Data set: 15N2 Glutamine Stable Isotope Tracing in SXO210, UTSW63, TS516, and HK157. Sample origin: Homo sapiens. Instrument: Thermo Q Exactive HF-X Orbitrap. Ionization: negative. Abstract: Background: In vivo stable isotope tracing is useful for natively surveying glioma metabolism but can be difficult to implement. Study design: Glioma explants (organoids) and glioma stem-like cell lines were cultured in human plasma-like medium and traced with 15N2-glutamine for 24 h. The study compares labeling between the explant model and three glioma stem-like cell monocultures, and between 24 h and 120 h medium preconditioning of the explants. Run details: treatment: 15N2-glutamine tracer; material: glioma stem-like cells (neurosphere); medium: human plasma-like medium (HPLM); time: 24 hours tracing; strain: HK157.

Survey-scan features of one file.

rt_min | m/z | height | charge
7.23 | 119.011 | 5.1e4 | -
7.23 | 365.921 | 4.9e4 | -
7.23 | 391.963 | 4.4e4 | -
7.23 | 284.049 | 4.3e4 | -
7.23 | 383.114 | 4.2e4 | -
7.23 | 218.056 | 4.2e4 | -
7.24 | 336.036 | 1.2e5 | -
7.24 | 105.019 | 1.1e5 | -
7.24 | 300.059 | 9.0e4 | -
7.24 | 272.004 | 8.7e4 | -
7.24 | 311.991 | 6.5e4 | -
7.24 | 290.069 | 6.2e4 | -
7.24 | 407.162 | 4.9e4 | -
7.24 | 291.989 | 4.5e4 | -
7.24 | 236.067 | 4.1e4 | -
7.26 | 72.993 | 6.4e5 | -
7.26 | 142.051 | 4.8e4 | -
7.26 | 351.944 | 4.6e4 | -
7.26 | 149.045 | 4.5e4 | -
7.28 | 141.013 | 4.5e4 | -
7.28 | 164.038 | 4.2e4 | -
7.28 | 142.996 | 4.1e4 | -
7.30 | 116.972 | 5.9e5 | -
7.30 | 242.052 | 3.6e5 | 1
7.30 | 121.944 | 1.4e5 | -
7.30 | 161.045 | 1.1e5 | -
7.30 | 140.986 | 1.0e5 | -
7.30 | 132.923 | 5.9e4 | -
7.30 | 153.017 | 4.8e4 | -
7.30 | 137.996 | 4.7e4 | -
7.32 | 101.024 | 3.0e5 | -
7.32 | 187.097 | 2.7e5 | 1
7.32 | 71.014 | 2.1e5 | -
7.32 | 118.969 | 1.6e5 | -
7.32 | 143.035 | 1.0e5 | -
7.32 | 307.084 | 6.1e4 | -
7.32 | 74.962 | 5.0e4 | -
7.34 | 239.077 | 1.5e5 | -
7.34 | 132.946 | 1.1e5 | -
7.34 | 238.911 | 8.6e4 | -
